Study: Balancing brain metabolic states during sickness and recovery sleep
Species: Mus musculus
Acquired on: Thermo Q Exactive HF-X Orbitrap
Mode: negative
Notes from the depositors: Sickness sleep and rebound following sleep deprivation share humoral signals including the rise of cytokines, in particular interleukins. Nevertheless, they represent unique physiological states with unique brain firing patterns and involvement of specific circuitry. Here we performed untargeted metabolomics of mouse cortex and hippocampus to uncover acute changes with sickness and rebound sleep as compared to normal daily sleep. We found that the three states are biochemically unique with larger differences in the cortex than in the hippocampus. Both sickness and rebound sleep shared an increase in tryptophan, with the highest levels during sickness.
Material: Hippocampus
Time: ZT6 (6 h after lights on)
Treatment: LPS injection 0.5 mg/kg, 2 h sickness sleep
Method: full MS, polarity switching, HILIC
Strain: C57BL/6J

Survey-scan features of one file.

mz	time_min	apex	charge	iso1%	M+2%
145.0518	25.08	5.3e5	-	-	-
82.0410	25.08	5.2e5	-	-	-
134.0358	25.08	4.9e5	-	-	-
120.0565	25.08	4.1e5	-	-	-
150.0671	25.08	3.7e5	-	-	-
124.0514	25.08	3.6e5	-	-	-
122.0358	25.08	3.5e5	-	-	-
159.0676	25.08	3.5e5	-	-	-
110.0358	25.08	3.3e5	-	-	-
133.0518	25.08	3.2e5	-	-	-
147.0674	25.08	3.2e5	-	-	-
175.0623	25.08	3.1e5	-	-	-
131.0361	25.08	3.0e5	-	-	-
135.0674	25.08	2.9e5	-	-	-
93.0345	25.12	3.7e6	-	-	-
219.1752	25.12	2.9e6	-	-	-
93.0012	25.12	6.8e5	-	-	-
171.1389	25.16	1.5e6	-	-	-
107.0362	25.20	2.1e6	-	-	-
132.0566	25.20	1.2e6	-	-	-
163.0624	25.20	1.1e6	-	-	-
121.0518	25.20	9.4e5	-	-	-
148.0515	25.20	8.1e5	-	-	-
136.0515	25.20	8.0e5	-	-	-
145.0518	25.20	7.7e5	-	-	-
134.0358	25.20	6.7e5	-	-	-
82.0410	25.20	6.0e5	-	-	-
150.0671	25.20	6.0e5	-	-	-
122.0358	25.20	5.5e5	-	-	-
147.0675	25.20	5.5e5	-	-	-
133.0518	25.20	5.0e5	-	-	-
175.0623	25.20	5.0e5	-	-	-
177.0780	25.20	4.3e5	-	-	-
135.0674	25.20	3.6e5	-	-	-
118.0409	25.20	3.4e5	-	-	-
130.0408	25.20	3.2e5	-	-	-
149.0467	25.20	3.2e5	-	-	-
162.0672	25.20	3.0e5	-	-	-
134.0722	25.20	3.0e5	-	-	-
76.9700	25.21	3.7e5	-	-	-
85.0294	25.23	7.6e5	1	6	-
123.0215	25.29	4.9e5	-	-	-
96.9695	25.31	1.6e6	-	-	-
121.0293	25.33	4.0e6	-	-	-
174.0406	25.35	1.8e6	-	-	-
123.0215	25.35	4.7e5	-	-	-
95.9800	25.35	4.2e5	-	-	-
87.0450	25.37	3.6e6	-	-	-
255.2328	25.37	3.1e6	-	-	-
107.0362	25.42	2.3e6	-	-	-
109.0406	25.42	2.0e6	-	-	-
132.0565	25.42	1.8e6	-	-	-
163.0622	25.42	1.3e6	-	-	-
148.0515	25.42	1.0e6	-	-	-
121.0518	25.42	9.9e5	-	-	-
145.0518	25.42	9.5e5	-	-	-
134.0358	25.42	9.2e5	-	-	-
133.0518	25.42	8.6e5	-	-	-
120.0565	25.42	8.0e5	-	-	-
147.0675	25.42	7.9e5	-	-	-
136.0514	25.42	7.7e5	-	-	-
131.0361	25.42	7.4e5	-	-	-
175.0624	25.42	6.9e5	-	-	-
157.0519	25.42	6.2e5	-	-	-
118.0409	25.42	6.0e5	-	-	-
130.0409	25.42	5.8e5	-	-	-
159.0675	25.42	5.8e5	-	-	-
122.0358	25.42	5.8e5	-	-	-
150.0671	25.42	5.7e5	-	-	-
177.0780	25.42	5.5e5	-	-	-
135.0674	25.42	4.7e5	-	-	-
162.0671	25.42	4.6e5	-	-	-
186.0783	25.42	4.5e5	-	-	-
105.0457	25.42	4.5e5	-	-	-
189.0781	25.42	4.5e5	-	-	-
107.0442	25.42	3.8e5	1	12	-
202.0733	25.42	3.8e5	-	-	-
146.0722	25.42	3.6e5	-	-	-
149.0467	25.42	3.3e5	-	-	-
216.0888	25.42	3.2e5	-	-	-
144.0565	25.42	3.2e5	-	-	-
172.0627	25.42	3.1e5	-	-	-
198.0784	25.42	3.1e5	-	-	-
160.0515	25.42	2.9e5	-	-	-
161.0831	25.42	2.8e5	-	-	-
121.0293	25.50	4.3e6	-	-	-
128.0351	25.50	2.2e6	-	-	-
101.0606	25.52	4.4e6	-	-	-
93.0344	25.52	3.6e6	-	-	-
87.0450	25.52	3.5e6	-	-	-
96.9695	25.52	1.7e6	-	-	-
93.0012	25.52	6.3e5	-	-	-
138.0195	25.54	3.8e6	-	-	-
107.0362	25.58	8.1e5	-	-	-
132.0565	25.58	5.9e5	-	-	-
136.0514	25.58	4.0e5	-	-	-
130.0408	25.58	3.6e5	-	-	-
133.0517	25.58	3.4e5	-	-	-
93.0345	25.60	3.7e6	-	-	-
87.0451	25.61	3.3e6	-	-	-
143.1075	25.65	3.2e6	-	-	-
93.0012	25.65	6.5e5	-	-	-
73.0294	25.71	2.0e6	-	-	-
255.2328	25.75	3.0e6	-	-	-
143.1076	25.86	3.1e6	-	-	-
121.0294	25.94	3.7e6	-	-	-
93.0345	25.96	3.8e6	-	-	-
